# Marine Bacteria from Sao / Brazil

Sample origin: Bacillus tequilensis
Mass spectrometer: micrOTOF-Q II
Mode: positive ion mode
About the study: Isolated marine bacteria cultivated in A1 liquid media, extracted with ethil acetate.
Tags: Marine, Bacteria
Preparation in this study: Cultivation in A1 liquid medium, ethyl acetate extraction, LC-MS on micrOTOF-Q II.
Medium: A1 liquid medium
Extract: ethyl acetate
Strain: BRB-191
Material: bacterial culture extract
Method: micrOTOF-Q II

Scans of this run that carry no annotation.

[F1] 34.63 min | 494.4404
{"productMz": [329.303, 494.437, 285.279, 387.346, 330.306, 111.119, 117.090, 131.103, 477.410, 133.084, 286.280, 97.096, 125.131, 347.307, 388.357],
 "int": [999, 418, 258, 247, 157, 131, 109, 101, 81, 77, 61, 57, 48, 46, 44]}

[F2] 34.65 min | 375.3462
{"productMz": [110.064, 297.241, 373.184, 358.298, 120.081, 112.903, 371.269, 125.985],
 "int": [999, 463, 295, 181, 168, 94, 74, 47]}

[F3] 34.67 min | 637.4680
{"productMz": [133.081, 341.338, 254.148, 623.480, 342.342, 385.375, 397.232, 371.211, 353.214, 494.789, 283.178, 317.701, 358.269, 637.461, 314.746, 309.193, 635.588, 419.269, 628.952, 274.177, 569.316, 635.414, 386.364, 177.109, 310.189, 121.105, 503.287, 557.426, 320.171, 535.458, 464.256, 130.153, 333.191, 325.257, 451.271, 631.442],
 "int": [999, 950, 710, 657, 533, 524, 502, 484, 457, 457, 422, 413, 391, 391, 382, 377, 373, 355, 346, 342, 342, 342, 338, 320, 320, 306, 306, 302, 293, 289, 284, 280, 280, 275, 275, 275]}

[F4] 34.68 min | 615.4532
{"productMz": [615.449, 341.342, 415.259, 385.373, 342.342, 613.451, 133.089, 609.439, 298.171, 309.181, 314.269, 371.183, 316.712, 477.264, 492.424, 354.212, 397.244, 370.244, 596.505, 601.395, 513.394, 607.073, 314.344, 392.250, 386.390, 613.674],
 "int": [999, 752, 632, 470, 446, 433, 347, 347, 343, 292, 292, 268, 258, 244, 240, 233, 223, 216, 209, 209, 203, 199, 185, 185, 182, 182]}

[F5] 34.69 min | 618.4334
{"productMz": [341.342, 287.150, 616.446, 377.215, 615.448, 117.085, 298.163, 133.083, 342.342, 613.345, 385.370, 289.145, 472.294, 327.198, 609.394, 353.222, 569.325, 609.933, 537.468, 373.241, 471.322, 309.208, 142.162, 332.163],
 "int": [999, 883, 883, 819, 813, 755, 726, 587, 581, 488, 482, 465, 442, 413, 407, 401, 378, 366, 354, 343, 343, 325, 319, 319]}

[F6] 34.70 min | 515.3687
{"productMz": [515.375, 513.406, 513.151, 134.006, 433.237, 109.082, 475.115, 305.247, 333.313, 475.201, 495.420, 369.437, 71.897, 263.072, 476.101, 505.174, 512.211, 336.230, 343.268, 477.326, 361.237, 370.299, 474.103, 369.144, 469.229],
 "int": [999, 318, 22, 20, 18, 18, 18, 17, 17, 16, 16, 16, 15, 15, 15, 15, 15, 15, 15, 14, 14, 14, 13, 13, 13]}

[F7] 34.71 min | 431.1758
{"productMz": [431.180, 415.147, 416.149, 401.132, 429.319, 417.154, 385.103, 400.113, 87.038, 399.098, 414.279, 133.086, 325.278, 380.299, 371.151],
 "int": [999, 512, 130, 93, 48, 43, 41, 39, 31, 29, 25, 21, 21, 21, 21]}

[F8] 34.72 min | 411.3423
{"productMz": [411.342, 371.162, 409.223, 375.175, 341.304, 409.480, 372.156, 250.812, 409.349, 369.187, 389.381, 107.077, 388.443, 360.289, 396.306, 187.916, 407.913, 321.234, 331.178, 375.710],
 "int": [999, 117, 20, 15, 15, 14, 12, 11, 11, 10, 10, 9, 9, 8, 8, 8, 6, 6, 5, 5]}

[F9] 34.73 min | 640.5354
{"productMz": [640.537, 301.271, 359.319, 638.526, 341.341, 276.159, 623.531, 302.264, 111.126, 133.084, 622.612, 357.342, 637.976, 435.363, 417.357, 419.247, 342.343, 313.306, 421.236, 280.163, 316.201, 287.249, 320.777, 360.313, 369.197, 289.174, 459.267, 377.252, 579.453, 631.449, 613.308, 485.360, 636.929, 324.089, 614.364, 621.432],
 "int": [999, 343, 71, 44, 37, 35, 31, 28, 28, 27, 27, 26, 23, 22, 21, 20, 20, 19, 19, 18, 18, 18, 18, 17, 17, 17, 17, 16, 16, 16, 16, 15, 15, 14, 14, 14]}

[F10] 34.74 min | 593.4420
{"productMz": [341.340, 310.314, 591.379, 333.195, 459.274, 385.352, 309.205, 329.306, 327.187, 397.271, 579.488, 439.264, 314.244, 386.368, 419.219, 327.336, 353.220, 336.257, 377.205, 413.301, 98.102, 575.398, 289.179, 398.273, 551.295, 297.317, 503.293, 274.231, 333.776, 512.396, 486.110, 340.332, 352.199, 441.152],
 "int": [999, 840, 595, 584, 557, 513, 508, 431, 426, 426, 426, 415, 410, 399, 399, 393, 393, 382, 366, 366, 355, 349, 339, 339, 339, 328, 328, 322, 322, 322, 317, 300, 284, 284]}

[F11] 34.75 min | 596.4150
{"productMz": [465.260, 377.209, 130.153, 579.499, 133.086, 117.092, 525.298, 569.305, 333.192, 287.145, 341.332, 528.390, 331.186, 320.181, 297.306, 371.205, 570.314, 466.275, 283.175, 583.448, 266.164, 580.487, 539.428, 559.575, 447.485, 572.493],
 "int": [999, 721, 703, 703, 698, 644, 502, 497, 449, 431, 408, 408, 402, 396, 372, 372, 372, 349, 337, 337, 331, 313, 301, 301, 296, 296]}

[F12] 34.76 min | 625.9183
{"productMz": [133.083, 485.350, 415.254, 283.261, 276.131, 287.712, 294.204, 301.211, 341.319, 96.055, 300.285, 375.188, 93.065, 279.209, 309.312, 472.461, 536.609, 292.097, 611.533, 543.467, 623.529, 106.064, 284.266, 358.751, 430.321, 612.470, 256.115, 262.129, 110.058, 622.468, 529.267, 369.215, 416.276, 466.366, 479.379, 311.306],
 "int": [999, 812, 739, 687, 656, 656, 614, 614, 603, 572, 541, 541, 531, 520, 479, 479, 479, 468, 468, 458, 458, 437, 437, 437, 437, 437, 427, 427, 406, 406, 395, 385, 385, 385, 385, 364]}

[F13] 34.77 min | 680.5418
{"productMz": [311.297, 307.256, 299.723, 678.473, 663.464, 355.802, 678.598, 285.276, 295.688, 287.175, 301.276, 661.439, 265.178, 267.847, 289.197, 435.813, 635.368, 273.192, 541.370, 342.751, 461.270, 563.371, 377.324, 277.720, 572.958, 315.255, 392.767, 551.597, 491.984, 605.616, 333.777, 113.133, 369.890, 649.954, 324.222, 339.710],
 "int": [999, 837, 769, 703, 696, 599, 599, 570, 562, 533, 511, 466, 451, 444, 444, 437, 437, 429, 422, 414, 414, 414, 407, 400, 400, 392, 385, 385, 378, 378, 363, 355, 355, 355, 348, 348]}

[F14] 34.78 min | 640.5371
{"productMz": [640.535, 301.273, 302.274, 359.317, 417.347, 360.320, 623.520, 117.089, 369.221, 319.278, 622.613],
 "int": [999, 294, 52, 52, 27, 23, 22, 15, 12, 12, 12]}

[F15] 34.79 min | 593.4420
{"productMz": [341.339, 385.369, 133.086, 276.156, 371.225, 375.207, 591.356, 377.215, 327.330, 117.085, 443.301, 397.239, 333.183, 298.330, 421.253, 569.327, 313.322, 465.259, 557.416, 415.265, 535.472, 543.381, 461.274, 316.301, 369.286, 280.199],
 "int": [999, 796, 784, 609, 471, 471, 406, 390, 382, 370, 361, 353, 329, 317, 317, 300, 288, 276, 276, 264, 248, 248, 240, 235, 235, 231]}

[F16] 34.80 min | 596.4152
{"productMz": [133.085, 385.377, 579.466, 421.242, 377.217, 283.175, 311.296, 265.166, 327.201, 503.306, 316.725, 386.359, 447.402, 333.182, 299.304, 353.206, 97.093, 341.335, 419.215, 569.320, 580.500, 523.293, 482.350, 594.501, 315.285, 380.863, 295.677, 343.352, 391.169],
 "int": [999, 782, 777, 628, 577, 548, 542, 531, 531, 468, 445, 434, 434, 428, 417, 417, 411, 405, 405, 382, 377, 365, 354, 348, 342, 342, 337, 337, 337]}

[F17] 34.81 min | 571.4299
{"productMz": [333.182, 371.221, 331.205, 569.317, 341.345, 314.236, 309.201, 397.268, 377.216, 525.309, 422.255, 263.208, 303.189, 347.275, 562.916, 448.227, 111.109, 133.088, 375.208, 551.324, 298.304, 548.359, 115.066, 323.277, 550.334, 305.173, 418.236, 104.997, 487.295, 302.209],
 "int": [999, 999, 891, 891, 819, 783, 756, 684, 666, 630, 594, 576, 567, 558, 531, 513, 486, 486, 477, 477, 468, 468, 450, 450, 450, 441, 441, 432, 432, 414]}

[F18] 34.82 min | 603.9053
{"productMz": [601.461, 313.228, 353.210, 331.213, 389.255, 563.357, 129.094, 585.290, 553.216, 262.129, 346.709, 372.258, 282.316, 307.264, 437.222, 130.155, 495.194, 497.429, 147.086, 127.078, 553.469, 415.262, 498.236, 511.289, 97.056, 261.141, 332.314, 301.246, 331.086, 446.277, 441.276, 459.311, 542.186],
 "int": [999, 349, 278, 244, 200, 200, 196, 193, 190, 183, 183, 183, 163, 159, 156, 146, 146, 146, 142, 139, 135, 132, 132, 132, 129, 129, 129, 125, 125, 125, 122, 122, 119]}

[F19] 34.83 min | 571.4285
{"productMz": [341.343, 133.084, 309.198, 569.411, 353.232, 377.218, 283.176, 283.251, 333.181, 503.292, 349.171, 455.318, 327.201, 385.369, 419.216, 447.419, 421.257, 483.351, 439.744, 371.242, 98.102, 279.284, 350.283, 501.335, 502.345, 564.357, 428.253, 321.263],
 "int": [999, 866, 638, 551, 528, 452, 448, 406, 319, 319, 300, 292, 289, 239, 235, 232, 220, 220, 216, 209, 205, 205, 198, 194, 194, 194, 190, 186]}

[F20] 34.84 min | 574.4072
{"productMz": [377.211, 133.082, 254.140, 574.411, 341.332, 569.322, 117.087, 421.234, 294.212, 333.195, 571.411, 303.242, 89.061, 380.876, 457.322, 331.207, 557.399, 123.077, 286.200, 455.317, 118.090, 265.191, 320.177, 353.237],
 "int": [999, 730, 687, 637, 624, 574, 462, 431, 418, 412, 387, 368, 350, 343, 343, 337, 331, 318, 318, 306, 300, 300, 300, 300]}

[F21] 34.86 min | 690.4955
{"productMz": [687.574, 688.523, 309.242, 258.177, 311.325, 324.212, 688.769, 292.225, 322.245, 477.274, 447.257, 331.218, 686.182, 425.319, 280.200, 291.204, 294.891, 296.773, 101.057, 390.241, 145.135, 261.222, 503.311, 353.272, 277.711, 287.198, 350.769, 455.287, 618.448, 276.198, 302.706, 616.428, 299.191, 577.078, 286.287, 321.248],
 "int": [999, 824, 793, 654, 575, 545, 515, 460, 460, 436, 430, 406, 400, 381, 363, 363, 357, 357, 351, 345, 339, 339, 339, 333, 321, 321, 321, 321, 321, 315, 315, 315, 303, 303, 291, 291]}

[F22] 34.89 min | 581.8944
{"productMz": [579.657, 578.656, 441.316, 371.223, 299.344, 326.377, 108.085, 449.387, 506.616, 319.157, 298.293, 436.490, 565.469, 204.170, 351.191, 373.158, 309.191, 541.240, 440.358, 316.175, 353.226, 518.448, 133.148, 450.388, 453.320, 567.269, 111.130, 369.162, 535.459, 283.136, 397.233, 404.372, 564.562, 569.833],
 "int": [999, 365, 177, 153, 84, 84, 78, 77, 75, 74, 71, 71, 68, 67, 65, 65, 62, 62, 59, 58, 58, 58, 56, 56, 55, 55, 54, 52, 52, 51, 51, 51, 51, 49]}

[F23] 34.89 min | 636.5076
{"productMz": [301.273, 636.499, 359.312, 634.488, 341.337, 111.117, 621.426, 315.261, 621.548, 633.443, 307.260, 309.204, 269.267, 308.212, 109.115, 273.181, 634.722, 354.351, 302.216, 403.296, 389.767, 117.085, 437.391, 115.062, 579.466, 319.283, 417.351, 102.125, 628.920, 108.090, 282.276, 356.279, 457.828, 305.211, 433.209, 434.017],
 "int": [999, 334, 171, 152, 74, 73, 72, 70, 68, 68, 66, 63, 58, 58, 55, 55, 55, 53, 52, 52, 51, 49, 46, 45, 45, 45, 45, 44, 44, 43, 43, 43, 43, 42, 42, 42]}

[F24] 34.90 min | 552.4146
{"productMz": [550.631, 343.330, 285.281, 298.345, 525.291, 414.328, 535.459, 548.312, 377.214, 550.471],
 "int": [999, 158, 117, 102, 92, 59, 51, 46, 41, 41]}

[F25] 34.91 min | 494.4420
{"productMz": [271.263, 329.305, 494.437, 272.265, 103.074, 111.116, 130.040, 330.312, 477.417, 283.174],
 "int": [999, 722, 375, 275, 234, 148, 133, 130, 52, 47]}

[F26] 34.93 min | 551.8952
{"productMz": [298.343, 133.086, 286.278, 535.479, 103.076, 299.349, 117.093, 296.336, 377.226, 526.292, 260.134, 385.318, 254.131, 333.177, 285.287, 547.351, 113.138, 544.890, 341.322, 283.185, 395.376, 421.242, 515.346, 174.054, 543.390, 97.094, 415.257],
 "int": [999, 412, 334, 302, 268, 259, 248, 242, 196, 193, 190, 187, 184, 184, 181, 178, 173, 170, 167, 164, 161, 161, 158, 152, 152, 150, 150]}

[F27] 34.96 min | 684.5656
{"productMz": [684.557, 329.308, 285.277, 667.531, 117.094, 519.425, 330.318, 101.061, 323.208, 321.746, 331.303, 681.494, 286.282, 682.555, 373.332, 679.440, 111.112, 331.213, 115.071, 265.174, 288.191, 325.202, 666.616, 309.212, 545.348, 306.731, 546.328, 626.260, 361.229, 277.703, 325.300, 287.271, 300.240, 363.705, 107.096, 269.194],
 "int": [999, 69, 67, 21, 17, 17, 16, 15, 15, 12, 11, 11, 11, 10, 10, 9, 9, 9, 9, 9, 9, 9, 8, 8, 7, 7, 7, 6, 6, 6, 6, 6, 6, 6, 6, 6]}

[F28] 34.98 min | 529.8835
{"productMz": [117.087, 525.290, 133.086, 527.407, 481.264, 385.362, 528.344, 291.184, 371.163, 422.325, 459.302, 377.227, 397.306, 283.178, 429.365, 169.189, 328.196, 342.342, 323.112, 516.421, 272.040, 428.200, 488.280, 353.313, 526.289],
 "int": [999, 999, 949, 797, 759, 683, 670, 582, 557, 544, 544, 531, 531, 519, 519, 506, 506, 506, 493, 493, 480, 480, 480, 468, 468]}

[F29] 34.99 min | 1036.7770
{"productMz": [1036.770, 1020.744, 133.085, 1019.735, 341.323, 552.408, 134.082, 115.072, 687.993, 117.090, 311.215, 576.364, 950.678, 1031.220, 1033.057, 1033.424, 679.513, 841.031, 466.749, 765.781, 438.442, 109.061, 817.138, 132.968, 975.536, 1032.355, 352.941, 1031.645, 665.850, 1029.755, 1031.382, 1017.204, 535.439, 655.476],
 "int": [999, 38, 37, 23, 20, 20, 18, 17, 17, 16, 15, 14, 14, 13, 13, 12, 11, 11, 10, 10, 9, 9, 9, 8, 8, 8, 7, 7, 6, 6, 6, 6, 5, 5]}

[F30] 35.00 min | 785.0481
{"productMz": [283.269, 324.235, 609.324, 361.229, 317.206, 370.738, 379.310, 424.795, 111.111, 288.254, 280.183, 680.467, 311.702, 644.445, 622.422, 295.199, 419.452, 255.156, 103.073, 321.161, 462.716, 302.699, 347.197, 417.233, 497.846, 651.391, 577.466, 109.096, 390.754, 399.257, 769.615, 415.759, 567.340, 741.460, 128.031, 744.919],
 "int": [999, 619, 619, 595, 545, 512, 495, 471, 462, 462, 454, 446, 438, 438, 429, 413, 405, 396, 363, 363, 363, 355, 355, 355, 355, 355, 347, 339, 339, 339, 330, 322, 322, 322, 314, 314]}

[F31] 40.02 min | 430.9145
{"productMz": [158.962, 294.933, 429.327, 160.967],
 "int": [999, 145, 135, 52]}

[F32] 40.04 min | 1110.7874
{"productMz": [430.913, 838.836, 566.885, 702.859, 431.913, 158.965, 839.828, 974.810],
 "int": [999, 435, 268, 214, 77, 75, 66, 50]}

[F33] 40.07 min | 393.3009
{"productMz": [301.141, 121.025, 369.150, 353.265, 287.083, 122.044, 391.330, 391.195, 347.237, 356.254, 302.184, 321.948, 320.962, 110.928, 315.304, 276.202],
 "int": [999, 527, 494, 482, 438, 404, 404, 382, 348, 314, 224, 202, 168, 101, 101, 90]}

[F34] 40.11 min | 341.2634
{"productMz": [341.268, 301.138, 339.297, 105.029, 102.918, 313.943, 302.106, 339.716, 301.696, 307.242, 300.942],
 "int": [999, 130, 78, 43, 41, 37, 29, 27, 10, 10, 7]}

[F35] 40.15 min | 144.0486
{"productMz": [113.035, 144.047, 114.027, 98.004],
 "int": [999, 436, 363, 254]}
